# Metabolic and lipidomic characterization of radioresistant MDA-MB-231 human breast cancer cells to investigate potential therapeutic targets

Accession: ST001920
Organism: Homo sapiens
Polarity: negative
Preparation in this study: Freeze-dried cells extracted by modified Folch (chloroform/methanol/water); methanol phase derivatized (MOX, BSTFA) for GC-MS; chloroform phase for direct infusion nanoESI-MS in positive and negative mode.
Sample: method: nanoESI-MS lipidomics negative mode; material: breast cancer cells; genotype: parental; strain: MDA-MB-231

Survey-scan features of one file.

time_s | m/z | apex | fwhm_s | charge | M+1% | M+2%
34 | 635.0 | 2.2e3 | 7 | - | - | -
34 | 641.1 | 2.2e3 | 8 | - | - | -
34 | 1041.1 | 2.1e3 | 3 | 1 | 90 | -
34 | 751.5 | 2.1e3 | 5 | - | - | -
35 | 608.2 | 5.4e3 | 12 | - | - | -
35 | 607.0 | 4.0e3 | 8 | - | - | -
35 | 1068.5 | 2.7e3 | 5 | - | - | -
35 | 592.9 | 2.4e3 | 4 | - | - | -
35 | 790.4 | 4.6e3 | 5 | - | - | -
35 | 567.6 | 3.2e3 | 2 | - | - | -
35 | 889.6 | 3.0e3 | 4 | - | - | -
35 | 569.0 | 2.9e3 | 13 | - | - | -
35 | 623.1 | 2.1e3 | 8 | - | - | -
35 | 1040.8 | 2.1e3 | 1 | - | - | -
35 | 577.6 | 4.3e3 | 14 | - | - | -
35 | 580.2 | 3.7e3 | 6 | - | - | -
35 | 632.2 | 3.2e3 | 5 | - | - | -
35 | 834.6 | 2.8e3 | 7 | - | - | -
35 | 616.1 | 4.7e3 | 3 | - | - | -
35 | 583.9 | 4.4e3 | 2 | - | - | -
35 | 596.6 | 4.4e3 | 1 | - | - | -
35 | 618.2 | 3.4e3 | 10 | - | - | -
35 | 819.5 | 2.7e3 | 6 | - | - | -
35 | 556.4 | 2.5e3 | 4 | - | - | -
35 | 538.1 | 4.8e3 | 13 | - | - | -
35 | 589.0 | 3.7e3 | 12 | - | - | -
35 | 774.5 | 2.7e3 | 6 | - | - | -
35 | 1060.2 | 2.5e3 | 4 | - | - | -
35 | 549.7 | 2.4e3 | 2 | - | - | -
35 | 548.3 | 2.2e3 | 3 | - | - | -
35 | 864.7 | 4.8e3 | 2 | - | - | -
35 | 861.4 | 2.2e3 | 1 | - | - | -
35 | 886.6 | 5.1e3 | 5 | - | - | -
35 | 818.4 | 4.9e3 | 8 | - | - | -
35 | 560.4 | 4.0e3 | 2 | - | - | -
35 | 718.6 | 3.4e3 | 3 | - | - | -
35 | 593.4 | 3.1e3 | 4 | - | - | -
35 | 618.3 | 2.7e3 | 1 | - | - | -
36 | 590.1 | 4.8e3 | 4 | - | - | -
36 | 550.2 | 3.6e3 | 6 | - | - | -
36 | 805.5 | 3.0e3 | 10 | - | - | -
36 | 722.5 | 2.9e3 | 1 | - | - | -
36 | 750.5 | 2.7e3 | 7 | - | - | -
36 | 1068.0 | 2.7e3 | 7 | - | - | -
36 | 811.7 | 2.1e3 | 15 | - | - | -
36 | 863.7 | 5.0e3 | 1 | - | - | -
36 | 510.3 | 3.2e3 | 15 | - | - | -
36 | 556.4 | 2.7e3 | 6 | - | - | -
36 | 816.5 | 2.5e3 | 11 | 1 | 76 | -
36 | 762.5 | 2.3e3 | 5 | - | - | -
36 | 561.5 | 4.7e3 | 1 | - | - | -
36 | 1040.6 | 3.1e3 | 13 | - | - | -
36 | 580.5 | 2.8e3 | 2 | - | - | -
36 | 805.7 | 2.7e3 | 5 | - | - | -
36 | 1037.8 | 2.5e3 | 2 | - | - | -
36 | 865.7 | 2.3e3 | 2 | - | - | -
36 | 861.6 | 4.3e3 | 8 | - | - | -
36 | 808.7 | 3.8e3 | 1 | - | - | -
36 | 836.5 | 3.8e3 | 2 | - | - | -
36 | 804.5 | 2.7e3 | 7 | - | - | -
36 | 1035.4 | 2.1e3 | 1 | - | - | -
36 | 611.0 | 5.2e3 | 13 | - | - | -
36 | 593.6 | 4.6e3 | 1 | - | - | -
36 | 601.9 | 2.7e3 | 15 | - | - | -
36 | 642.1 | 2.5e3 | 5 | 1 | 67 | -
36 | 558.1 | 2.5e3 | 1 | - | - | -
36 | 614.2 | 3.8e3 | 11 | - | - | -
36 | 632.0 | 2.9e3 | 6 | - | - | -
36 | 631.0 | 2.7e3 | 9 | - | - | -
36 | 533.1 | 2.6e3 | 11 | - | - | -
36 | 1063.2 | 2.6e3 | 9 | - | - | -
36 | 507.2 | 2.3e3 | 8 | - | - | -
36 | 1064.7 | 2.2e3 | 6 | - | - | -
36 | 583.8 | 5.4e3 | 3 | - | - | -
36 | 606.9 | 3.8e3 | 18 | - | - | -
36 | 510.6 | 3.0e3 | 3 | - | - | -
36 | 600.1 | 2.9e3 | 7 | - | - | -
36 | 1037.2 | 2.6e3 | 4 | - | - | -
36 | 836.0 | 2.6e3 | 1 | - | - | -
36 | 793.4 | 2.5e3 | 2 | - | - | -
36 | 569.3 | 2.5e3 | 8 | - | - | -
36 | 766.6 | 2.2e3 | 5 | - | - | -
36 | 595.2 | 5.4e3 | 6 | - | - | -
36 | 757.7 | 3.4e3 | 2 | - | - | -
36 | 637.0 | 2.8e3 | 5 | - | - | -
36 | 757.4 | 2.3e3 | 6 | - | - | -
36 | 1012.5 | 2.3e3 | 8 | 1 | 84 | -
37 | 818.5 | 3.9e3 | 1 | - | - | -
37 | 539.8 | 2.7e3 | 4 | - | - | -
37 | 749.6 | 2.3e3 | 7 | - | - | -
37 | 1014.5 | 2.1e3 | 4 | - | - | -
37 | 611.6 | 3.6e3 | 1 | - | - | -
37 | 552.2 | 3.5e3 | 7 | - | - | -
37 | 540.1 | 3.4e3 | 14 | - | - | -
37 | 889.6 | 3.2e3 | 4 | 1 | 64 | -
37 | 864.5 | 3.0e3 | 3 | - | - | -
37 | 791.5 | 2.6e3 | 6 | - | - | -
37 | 592.1 | 4.4e3 | 7 | - | - | -
37 | 538.6 | 4.1e3 | 3 | - | - | -
37 | 836.5 | 3.5e3 | 6 | 1 | 69 | -
37 | 551.1 | 3.6e3 | 6 | - | - | -
37 | 719.6 | 3.0e3 | 6 | - | - | -
37 | 588.4 | 2.9e3 | 2 | - | - | -
37 | 615.0 | 2.6e3 | 11 | - | - | -
37 | 596.2 | 5.3e3 | 7 | - | - | -
37 | 612.3 | 5.1e3 | 14 | - | - | -
37 | 608.5 | 4.7e3 | 2 | - | - | -
37 | 806.6 | 3.1e3 | 10 | - | - | -
37 | 1014.5 | 2.5e3 | 5 | - | - | -
37 | 831.8 | 2.4e3 | 12 | - | - | -
37 | 533.8 | 2.1e3 | 1 | - | - | -
37 | 484.2 | 2.1e3 | 7 | - | - | -
37 | 757.9 | 4.8e3 | 8 | - | - | -
37 | 568.1 | 4.8e3 | 6 | - | - | -
37 | 640.1 | 3.3e3 | 6 | - | - | -
37 | 1066.4 | 3.1e3 | 14 | - | - | -
37 | 833.6 | 3.1e3 | 10 | - | - | -
37 | 774.7 | 2.3e3 | 5 | - | - | -
37 | 648.1 | 2.0e3 | 15 | - | - | -
37 | 559.3 | 5.1e3 | 4 | - | - | -
37 | 747.6 | 5.0e3 | 2 | - | - | -
37 | 511.0 | 4.8e3 | 4 | - | - | -
37 | 759.7 | 4.8e3 | 1 | - | - | -
37 | 567.1 | 4.1e3 | 6 | - | - | -
37 | 549.9 | 3.2e3 | 1 | - | - | -
37 | 832.8 | 2.6e3 | 5 | - | - | -
37 | 764.5 | 2.1e3 | 10 | - | - | -
37 | 812.5 | 2.1e3 | 7 | - | - | -
37 | 593.4 | 3.8e3 | 3 | - | - | -
37 | 579.1 | 3.3e3 | 6 | - | - | -
37 | 597.1 | 3.1e3 | 4 | - | - | -
38 | 582.6 | 4.9e3 | 5 | - | - | -
38 | 808.2 | 4.7e3 | 6 | 1 | 65 | -
38 | 550.5 | 3.2e3 | 1 | - | - | -
38 | 834.6 | 2.5e3 | 2 | - | - | -
38 | 1065.1 | 2.2e3 | 2 | - | - | -
38 | 816.3 | 2.1e3 | 6 | - | - | -
38 | 593.2 | 4.2e3 | 15 | - | - | -
38 | 748.7 | 3.7e3 | 4 | - | - | -
38 | 819.4 | 3.5e3 | 6 | - | - | -
38 | 1065.8 | 2.9e3 | 18 | - | - | -
38 | 598.5 | 2.3e3 | 4 | - | - | -
38 | 619.2 | 2.0e3 | 5 | - | - | -
38 | 807.9 | 5.0e3 | 16 | 1 | 60 | -
38 | 616.0 | 4.6e3 | 3 | - | - | -
38 | 560.0 | 3.9e3 | 3 | - | - | -
38 | 598.1 | 2.7e3 | 5 | - | - | -
38 | 766.5 | 2.4e3 | 3 | - | - | -
38 | 838.6 | 2.2e3 | 11 | - | - | -
38 | 832.1 | 2.9e3 | 25 | - | - | -
38 | 1041.8 | 2.5e3 | 4 | - | - | -
38 | 722.6 | 2.3e3 | 5 | - | - | -
38 | 1069.8 | 2.1e3 | 2 | - | - | -
38 | 613.2 | 3.9e3 | 6 | - | - | -
38 | 508.6 | 3.5e3 | 1 | - | - | -
38 | 614.1 | 3.0e3 | 7 | - | - | -
38 | 746.6 | 2.8e3 | 9 | - | - | -
38 | 575.4 | 2.3e3 | 8 | - | - | -
38 | 599.8 | 2.3e3 | 7 | - | - | -
38 | 1035.4 | 2.1e3 | 5 | - | - | -
38 | 568.3 | 4.7e3 | 2 | - | - | -
38 | 718.6 | 3.9e3 | 4 | - | - | -
38 | 558.1 | 3.1e3 | 7 | - | - | -
38 | 1068.0 | 2.5e3 | 20 | - | - | -
38 | 1041.2 | 2.1e3 | 4 | - | - | -
38 | 747.5 | 5.3e3 | 3 | - | - | -
38 | 810.2 | 3.6e3 | 12 | - | - | -
38 | 607.5 | 2.8e3 | 5 | - | - | -
38 | 642.4 | 2.4e3 | 3 | - | - | -
38 | 601.1 | 2.3e3 | 9 | - | - | -
38 | 746.4 | 2.2e3 | 6 | - | - | -
39 | 539.1 | 5.2e3 | 6 | - | - | -
39 | 538.2 | 4.7e3 | 6 | - | - | -
39 | 612.9 | 4.1e3 | 13 | - | - | -
39 | 804.6 | 2.6e3 | 2 | - | - | -
39 | 819.2 | 2.3e3 | 2 | - | - | -
39 | 550.8 | 2.3e3 | 1 | - | - | -
39 | 835.5 | 4.9e3 | 6 | - | - | -
39 | 578.6 | 3.6e3 | 2 | - | - | -
39 | 864.6 | 3.5e3 | 4 | 1 | 39 | -
39 | 775.6 | 2.7e3 | 3 | - | - | -
39 | 1038.6 | 2.3e3 | 6 | - | - | -
39 | 601.0 | 2.3e3 | 6 | - | - | -
39 | 722.7 | 2.3e3 | 1 | - | - | -
39 | 812.7 | 2.1e3 | 3 | - | - | -
39 | 886.6 | 5.5e3 | 4 | - | - | -
39 | 511.3 | 4.2e3 | 2 | - | - | -
39 | 759.2 | 3.8e3 | 5 | - | - | -
39 | 617.1 | 3.2e3 | 14 | - | - | -
39 | 533.1 | 3.0e3 | 5 | - | - | -
39 | 818.1 | 2.8e3 | 1 | - | - | -
39 | 750.5 | 2.7e3 | 6 | - | - | -
39 | 1042.8 | 2.2e3 | 2 | - | - | -
39 | 589.1 | 3.8e3 | 11 | - | - | -
39 | 784.0 | 3.6e3 | 9 | - | - | -
39 | 783.9 | 3.2e3 | 8 | - | - | -
39 | 889.6 | 3.0e3 | 4 | - | - | -
39 | 508.2 | 2.4e3 | 5 | - | - | -
39 | 716.6 | 2.2e3 | 7 | 1 | 74 | -
39 | 790.4 | 5.1e3 | 9 | - | - | -
39 | 595.9 | 5.0e3 | 2 | - | - | -
39 | 888.6 | 4.7e3 | 3 | 1 | 48 | -
39 | 606.2 | 3.1e3 | 13 | - | - | -
39 | 512.2 | 2.8e3 | 15 | - | - | -
39 | 820.4 | 2.2e3 | 6 | - | - | -
39 | 834.5 | 4.0e3 | 5 | - | - | -
39 | 598.3 | 3.2e3 | 9 | - | - | -
39 | 592.6 | 2.9e3 | 2 | - | - | -
39 | 833.7 | 2.6e3 | 12 | - | - | -
39 | 624.2 | 2.4e3 | 5 | - | - | -
39 | 744.6 | 2.4e3 | 7 | - | - | -
39 | 863.6 | 5.5e3 | 2 | - | - | -
39 | 616.0 | 5.0e3 | 7 | - | - | -
39 | 615.2 | 3.2e3 | 10 | - | - | -
39 | 804.3 | 2.7e3 | 2 | - | - | -
39 | 776.0 | 2.3e3 | 1 | - | - | -
39 | 640.0 | 2.5e3 | 7 | - | - | -
39 | 811.2 | 2.2e3 | 11 | - | - | -
39 | 763.0 | 2.1e3 | 2 | - | - | -
40 | 606.9 | 4.2e3 | 18 | - | - | -
40 | 510.2 | 3.7e3 | 8 | - | - | -
40 | 600.3 | 2.5e3 | 6 | - | - | -
40 | 1060.5 | 2.3e3 | 5 | 1 | 83 | -
40 | 552.5 | 2.1e3 | 1 | - | - | -
40 | 846.4 | 2.4e3 | 2 | - | - | -
40 | 774.8 | 2.2e3 | 3 | - | - | -
40 | 589.0 | 3.6e3 | 9 | - | - | -
40 | 618.2 | 3.2e3 | 7 | - | - | -
40 | 589.6 | 2.8e3 | 5 | - | - | -
40 | 556.4 | 2.4e3 | 5 | - | - | -
40 | 1042.5 | 2.3e3 | 3 | - | - | -
40 | 618.5 | 2.2e3 | 2 | - | - | -
40 | 833.2 | 2.2e3 | 1 | - | - | -
40 | 552.3 | 3.0e3 | 1 | - | - | -
40 | 1064.5 | 2.9e3 | 6 | - | - | -
40 | 791.5 | 2.6e3 | 4 | - | - | -
40 | 633.3 | 2.6e3 | 2 | - | - | -
40 | 766.5 | 2.5e3 | 3 | - | - | -
40 | 540.5 | 2.4e3 | 3 | 1 | 52 | -
40 | 1040.0 | 2.3e3 | 2 | - | - | -
40 | 748.6 | 4.8e3 | 8 | - | - | -
40 | 718.6 | 4.8e3 | 4 | - | - | -
40 | 789.0 | 4.1e3 | 1 | - | - | -
40 | 784.9 | 3.7e3 | 6 | - | - | -
40 | 560.4 | 3.4e3 | 2 | - | - | -
40 | 1097.2 | 2.0e3 | 2 | - | - | -
40 | 807.3 | 5.2e3 | 9 | - | - | -
40 | 583.8 | 4.9e3 | 3 | - | - | -
40 | 762.5 | 3.1e3 | 5 | - | - | -
40 | 792.5 | 2.7e3 | 5 | - | - | -
40 | 549.8 | 2.7e3 | 4 | - | - | -
40 | 913.6 | 2.1e3 | 4 | - | - | -
40 | 616.3 | 4.8e3 | 1 | 1 | 57 | -
40 | 539.3 | 4.1e3 | 1 | - | - | -
40 | 776.4 | 3.6e3 | 2 | - | - | -
40 | 620.2 | 2.7e3 | 5 | - | - | -
40 | 1039.6 | 2.4e3 | 11 | 1 | 97 | -
40 | 616.7 | 2.4e3 | 3 | - | - | -
40 | 1036.6 | 2.3e3 | 8 | - | - | -
40 | 774.4 | 2.3e3 | 4 | - | - | -
40 | 865.6 | 2.1e3 | 2 | - | - | -
40 | 592.3 | 4.5e3 | 5 | - | - | -
40 | 758.2 | 4.2e3 | 17 | - | - | -
40 | 599.8 | 3.0e3 | 5 | - | - | -
40 | 1067.0 | 2.7e3 | 9 | - | - | -
40 | 775.6 | 2.5e3 | 4 | - | - | -
40 | 602.1 | 2.3e3 | 2 | - | - | -
40 | 732.3 | 2.3e3 | 10 | - | - | -
40 | 986.5 | 2.3e3 | 4 | - | - | -
40 | 539.7 | 2.0e3 | 1 | - | - | -
41 | 511.1 | 4.7e3 | 7 | - | - | -
41 | 834.7 | 2.8e3 | 3 | - | - | -
41 | 773.7 | 2.6e3 | 9 | - | - | -
41 | 883.7 | 2.2e3 | 2 | - | - | -
41 | 553.2 | 2.2e3 | 5 | - | - | -
41 | 746.7 | 2.1e3 | 2 | - | - | -
41 | 861.6 | 3.5e3 | 7 | 1 | 71 | -
41 | 776.5 | 2.9e3 | 8 | 1 | 68 | -
41 | 508.4 | 2.8e3 | 5 | - | - | -
41 | 816.4 | 2.4e3 | 3 | - | - | -
41 | 583.0 | 5.3e3 | 33 | - | - | -
41 | 613.0 | 4.0e3 | 12 | - | - | -
41 | 889.6 | 3.5e3 | 4 | - | - | -
41 | 533.2 | 3.1e3 | 8 | - | - | -
41 | 805.4 | 3.0e3 | 4 | - | - | -
41 | 591.5 | 2.9e3 | 5 | - | - | -
41 | 639.9 | 2.6e3 | 13 | - | - | -
41 | 484.2 | 2.1e3 | 6 | - | - | -
41 | 611.0 | 5.5e3 | 3 | - | - | -
41 | 759.4 | 4.6e3 | 8 | - | - | -
41 | 588.0 | 4.5e3 | 9 | - | - | -
41 | 784.1 | 3.2e3 | 3 | - | - | -
41 | 1065.5 | 2.7e3 | 6 | - | - | -
41 | 750.5 | 2.6e3 | 7 | - | - | -
41 | 634.0 | 2.6e3 | 15 | - | - | -
41 | 790.6 | 4.2e3 | 2 | - | - | -
41 | 597.2 | 3.7e3 | 3 | - | - | -
41 | 600.3 | 2.7e3 | 8 | - | - | -
41 | 832.7 | 2.5e3 | 7 | - | - | -
41 | 644.2 | 2.5e3 | 4 | - | - | -
41 | 534.6 | 5.3e3 | 2 | - | - | -
41 | 511.1 | 5.2e3 | 8 | 1 | 50 | -
41 | 567.0 | 4.7e3 | 6 | - | - | -
41 | 806.2 | 2.4e3 | 3 | - | - | -
41 | 1069.3 | 2.2e3 | 12 | - | - | -
41 | 1040.5 | 3.6e3 | 4 | 1 | 74 | -
41 | 764.5 | 2.2e3 | 1 | - | - | -
41 | 776.8 | 2.1e3 | 1 | - | - | -
41 | 595.2 | 5.3e3 | 5 | - | - | -
41 | 539.1 | 5.3e3 | 9 | - | - | -
41 | 590.1 | 5.0e3 | 5 | - | - | -
41 | 550.1 | 4.2e3 | 6 | - | - | -
41 | 607.4 | 4.0e3 | 2 | - | - | -
41 | 582.3 | 3.9e3 | 1 | - | - | -
41 | 560.5 | 3.9e3 | 2 | - | - | -
41 | 632.6 | 2.7e3 | 13 | - | - | -
41 | 635.2 | 2.3e3 | 4 | - | - | -
41 | 641.4 | 2.2e3 | 4 | - | - | -
41 | 859.5 | 2.1e3 | 5 | - | - | -
41 | 816.7 | 2.1e3 | 2 | - | - | -
42 | 886.6 | 5.4e3 | 5 | - | - | -
42 | 592.4 | 4.5e3 | 2 | - | - | -
42 | 808.8 | 3.7e3 | 7 | - | - | -
42 | 632.5 | 2.8e3 | 15 | - | - | -
42 | 507.0 | 2.7e3 | 6 | - | - | -
42 | 838.5 | 2.5e3 | 6 | - | - | -
42 | 721.6 | 2.2e3 | 12 | - | - | -
42 | 1062.5 | 2.1e3 | 1 | - | - | -
42 | 721.7 | 2.1e3 | 2 | - | - | -
42 | 622.8 | 2.1e3 | 8 | - | - | -
42 | 750.8 | 2.1e3 | 1 | - | - | -
42 | 836.5 | 3.8e3 | 2 | - | - | -
42 | 758.9 | 3.0e3 | 3 | - | - | -
42 | 598.0 | 2.9e3 | 4 | - | - | -
42 | 632.5 | 2.7e3 | 16 | - | - | -
42 | 622.3 | 2.1e3 | 5 | - | - | -
42 | 548.0 | 2.1e3 | 5 | - | - | -
42 | 818.5 | 5.1e3 | 5 | - | - | -
42 | 810.1 | 3.8e3 | 8 | - | - | -
42 | 614.3 | 3.6e3 | 3 | - | - | -
42 | 719.6 | 3.4e3 | 8 | - | - | -
42 | 833.5 | 3.0e3 | 6 | - | - | -
42 | 548.2 | 2.4e3 | 9 | - | - | -
42 | 857.7 | 2.3e3 | 2 | - | - | -
42 | 1014.4 | 2.3e3 | 7 | - | - | -
42 | 641.2 | 2.1e3 | 10 | - | - | -
42 | 582.4 | 5.5e3 | 7 | - | - | -
42 | 569.1 | 3.0e3 | 10 | - | - | -
42 | 810.7 | 2.9e3 | 5 | - | - | -
42 | 834.4 | 2.8e3 | 8 | - | - | -
42 | 553.2 | 2.6e3 | 4 | - | - | -
42 | 732.5 | 2.2e3 | 2 | - | - | -
42 | 834.9 | 2.2e3 | 3 | - | - | -
42 | 884.6 | 2.1e3 | 2 | - | - | -
42 | 568.4 | 4.0e3 | 1 | - | - | -
42 | 560.1 | 3.6e3 | 7 | - | - | -
42 | 613.4 | 2.9e3 | 2 | - | - | -
42 | 550.8 | 2.6e3 | 3 | - | - | -
42 | 830.8 | 2.2e3 | 4 | - | - | -
42 | 835.0 | 2.1e3 | 1 | - | - | -
42 | 804.8 | 2.1e3 | 7 | - | - | -
42 | 748.6 | 5.4e3 | 2 | - | - | -
42 | 835.6 | 5.2e3 | 5 | - | - | -
42 | 864.8 | 3.2e3 | 2 | - | - | -
42 | 575.8 | 2.9e3 | 1 | - | - | -
42 | 617.4 | 2.7e3 | 7 | - | - | -
42 | 590.2 | 4.2e3 | 13 | - | - | -
42 | 806.5 | 3.3e3 | 10 | - | - | -
42 | 579.2 | 3.0e3 | 11 | - | - | -
42 | 642.0 | 2.6e3 | 8 | - | - | -
42 | 719.8 | 2.4e3 | 1 | 1 | 64 | -
42 | 621.0 | 2.4e3 | 5 | - | - | -
42 | 556.4 | 2.3e3 | 8 | - | - | -
43 | 568.1 | 4.9e3 | 2 | - | - | -
43 | 567.3 | 4.0e3 | 4 | - | - | -
43 | 579.2 | 3.9e3 | 8 | - | - | -
43 | 790.0 | 3.2e3 | 3 | 1 | 76 | -
43 | 616.7 | 2.8e3 | 3 | - | - | -
43 | 837.5 | 2.4e3 | 6 | - | - | -
43 | 844.5 | 2.4e3 | 9 | - | - | -
43 | 624.2 | 2.1e3 | 6 | - | - | -
43 | 582.0 | 3.8e3 | 2 | - | - | -
43 | 625.8 | 2.4e3 | 4 | - | - | -
43 | 617.0 | 2.9e3 | 4 | - | - | -
43 | 638.3 | 2.1e3 | 3 | - | - | -
43 | 1088.5 | 2.1e3 | 5 | - | - | -
43 | 748.6 | 4.3e3 | 2 | - | - | -
43 | 580.1 | 3.6e3 | 9 | - | - | -
43 | 791.4 | 2.6e3 | 6 | - | - | -
43 | 507.2 | 2.4e3 | 5 | - | - | -
43 | 1037.9 | 2.3e3 | 8 | - | - | -
43 | 859.6 | 2.2e3 | 8 | - | - | -
43 | 722.6 | 2.1e3 | 9 | - | - | -
43 | 601.1 | 2.1e3 | 6 | - | - | -
43 | 818.4 | 4.9e3 | 4 | - | - | -
43 | 558.5 | 4.5e3 | 2 | - | - | -
43 | 758.6 | 3.6e3 | 6 | - | - | -
43 | 810.5 | 3.4e3 | 8 | - | - | -
43 | 886.3 | 3.4e3 | 2 | 1 | 59 | -
43 | 862.6 | 2.3e3 | 8 | - | - | -
